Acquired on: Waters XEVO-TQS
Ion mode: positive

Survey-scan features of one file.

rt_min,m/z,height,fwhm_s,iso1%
8.92,805.566,3.6e7,24,-
8.96,654.994,8.4e7,96,-
8.96,672.663,4.6e7,24,-
8.96,805.118,4.3e7,27,-
8.96,657.618,4.0e7,16,-
8.96,788.217,4.0e7,27,-
8.96,655.378,4.0e7,18,-
8.96,595.455,3.9e7,20,-
8.96,595.583,3.9e7,18,-
8.96,655.442,3.9e7,18,-
8.96,469.459,3.8e7,20,-
8.96,584.187,3.7e7,18,-
8.96,776.118,3.5e7,16,-
8.99,657.106,8.4e7,96,-
8.99,657.170,7.7e7,96,-
8.99,655.122,7.4e7,112,-
8.99,655.186,7.2e7,96,-
8.99,657.234,7.2e7,98,-
8.99,543.533,5.4e7,88,-
8.99,655.314,5.3e7,20,-
8.99,655.954,4.8e7,22,-
8.99,543.277,4.6e7,24,-
8.99,499.422,4.5e7,27,-
8.99,254.068,4.3e7,27,-
8.99,805.374,4.3e7,27,-
8.99,253.876,4.3e7,27,-
8.99,805.054,4.1e7,22,-
8.99,671.959,4.0e7,27,-
8.99,253.812,4.0e7,29,-
8.99,254.004,4.0e7,27,-
8.99,804.990,3.9e7,22,-
8.99,717.349,3.8e7,16,-
8.99,744.108,3.8e7,27,-
8.99,849.610,3.8e7,22,-
8.99,657.682,3.7e7,18,-
8.99,804.926,3.7e7,20,-
8.99,849.546,3.7e7,24,-
8.99,543.789,3.6e7,18,-
8.99,584.123,3.6e7,18,-
8.99,832.198,3.6e7,22,-
8.99,628.745,3.5e7,14,-
8.99,805.630,3.3e7,18,-
8.99,655.570,3.3e7,12,-
9.02,68.487,1.0e8,47,-
9.02,655.058,8.2e7,94,-
9.02,521.510,6.6e7,77,-
9.02,654.545,5.9e7,94,-
9.02,628.105,5.7e7,27,-
9.02,657.362,5.2e7,22,-
9.02,628.041,5.1e7,22,-
9.02,820.482,4.9e7,22,-
9.02,744.300,4.6e7,27,-
9.02,543.661,4.4e7,27,-
9.02,832.454,4.4e7,24,-
9.02,499.486,4.4e7,24,-
9.02,744.364,4.3e7,27,-
9.02,849.290,4.2e7,27,-
9.02,654.481,4.1e7,18,-
9.02,805.438,4.0e7,27,-
9.02,252.340,4.0e7,10,-
9.02,521.766,3.9e7,24,-
9.02,849.354,3.9e7,27,-
9.02,655.826,3.8e7,20,-
9.02,551.280,3.6e7,18,-
9.02,700.704,3.6e7,24,-
9.02,717.093,3.6e7,20,-
9.02,655.762,3.3e7,14,-
9.06,100.124,6.9e7,75,-
9.06,99.932,6.3e7,77,-
9.06,100.188,6.0e7,51,-
9.06,99.996,5.9e7,80,-
9.06,655.250,5.9e7,100,-
9.06,100.060,5.8e7,80,-
9.06,99.804,5.7e7,77,-
9.06,100.252,5.6e7,51,-
9.06,99.868,5.5e7,84,-
9.06,99.676,5.4e7,24,-
9.06,543.469,5.2e7,104,-
9.06,99.740,5.2e7,51,-
9.06,760.753,4.6e7,100,-
9.06,848.010,4.5e7,27,-
9.06,657.554,4.4e7,18,-
9.06,627.977,4.4e7,24,-
9.06,116.199,4.4e7,14,-
9.06,573.688,4.3e7,18,-
9.06,116.006,4.2e7,18,-
9.06,788.281,4.2e7,27,-
9.06,99.612,4.2e7,16,-
9.06,832.326,4.2e7,27,-
9.06,805.246,4.2e7,27,-
9.06,732.457,4.1e7,10,-
9.06,776.502,4.1e7,18,-
9.06,848.778,4.0e7,27,-
9.06,776.438,3.9e7,18,-
9.06,732.393,3.8e7,10,-
9.06,788.601,3.8e7,27,-
9.06,761.457,3.7e7,24,-
9.06,849.162,3.7e7,20,-
9.06,499.678,3.7e7,20,-
9.06,499.614,3.6e7,22,-
9.06,776.566,3.5e7,14,-
9.06,744.621,3.5e7,24,-
9.06,732.201,3.4e7,10,-
9.06,760.945,3.4e7,18,-
9.06,732.137,3.4e7,12,-
9.09,521.445,5.9e7,84,-
9.09,700.384,5.6e7,29,-
9.09,700.448,5.6e7,29,-
9.09,672.023,4.9e7,22,-
9.09,521.702,4.4e7,24,-
9.09,761.265,4.2e7,27,-
9.09,776.310,4.2e7,20,-
9.09,499.550,4.2e7,24,-
9.09,358.310,4.1e7,16,-
9.09,759.921,4.0e7,14,-
9.09,551.664,4.0e7,16,-
9.09,115.814,4.0e7,12,-
9.09,573.752,4.0e7,14,-
9.09,820.674,4.0e7,18,-
9.09,584.379,3.9e7,20,-
9.09,776.182,3.8e7,18,-
9.09,573.111,3.7e7,18,-
9.09,573.880,3.6e7,14,-
9.09,115.750,3.6e7,12,-
9.09,116.135,3.6e7,14,-
9.09,717.220,3.6e7,20,-
9.09,612.292,3.6e7,20,-
9.09,573.175,3.5e7,14,-
9.09,572.983,3.5e7,14,-
9.09,573.815,3.3e7,12,-
9.09,551.984,3.2e7,8,-
9.13,656.914,9.7e7,96,-
9.13,656.850,9.4e7,96,-
9.13,656.978,9.0e7,96,-
9.13,657.042,8.6e7,96,-
9.13,654.610,6.6e7,96,-
9.13,521.574,5.5e7,82,-
9.13,521.318,5.5e7,27,-
9.13,716.004,5.3e7,27,-
9.13,521.253,5.1e7,86,-
9.13,657.426,5.0e7,20,-
9.13,543.597,4.6e7,27,-
9.13,521.638,4.5e7,24,-
9.13,820.610,4.5e7,22,-
9.13,115.878,4.5e7,14,-
9.13,115.942,4.5e7,14,-
9.13,116.070,4.5e7,16,-
9.13,820.162,4.3e7,22,-
9.13,700.640,4.3e7,27,-
9.13,715.940,4.1e7,22,-
9.13,832.390,4.0e7,27,-
9.13,254.132,4.0e7,27,-
9.13,849.418,3.9e7,24,-
9.13,543.085,3.7e7,24,-
9.13,849.098,3.7e7,24,-
9.13,573.047,3.6e7,16,-
9.13,820.034,3.6e7,14,-
9.13,612.164,3.6e7,18,-
9.13,520.933,3.5e7,10,-
9.13,732.329,3.5e7,16,-
9.13,717.285,3.5e7,16,-
9.13,543.853,3.5e7,10,-
9.13,543.917,3.5e7,12,-
9.13,717.028,3.4e7,14,-
9.13,848.906,3.3e7,18,-
9.13,544.045,3.2e7,10,-
9.13,584.571,3.1e7,10,-
9.16,700.127,5.4e7,31,-
9.16,543.405,5.2e7,27,-
9.16,543.341,5.1e7,27,-
9.16,700.576,5.0e7,27,-
9.16,820.546,4.8e7,22,-
9.16,657.490,4.3e7,20,-
9.16,716.708,4.3e7,24,-
9.16,804.798,4.3e7,24,-
9.16,520.997,4.3e7,22,-
9.16,803.966,4.2e7,24,-
9.16,521.189,4.0e7,24,-
9.16,253.940,3.9e7,24,-
9.16,804.862,3.8e7,14,-
9.16,716.772,3.8e7,20,-
9.16,521.830,3.7e7,18,-
9.16,761.009,3.7e7,20,-
9.16,805.502,3.7e7,24,-
9.16,717.156,3.7e7,20,-
9.16,849.482,3.6e7,18,-
9.16,363.496,3.6e7,10,-
9.16,832.262,3.5e7,24,-
9.16,760.817,3.5e7,18,-
9.16,564.981,3.2e7,12,-
9.19,761.201,4.1e7,20,-
9.19,521.061,3.9e7,22,-
9.19,543.149,3.8e7,22,-
9.23,146.297,8.0e7,14,-
9.23,147.962,7.4e7,14,-
9.23,148.090,7.1e7,6,-
9.23,147.706,6.9e7,14,-
9.23,148.026,6.8e7,14,-
9.23,147.898,6.8e7,14,-
9.23,148.154,6.7e7,6,-
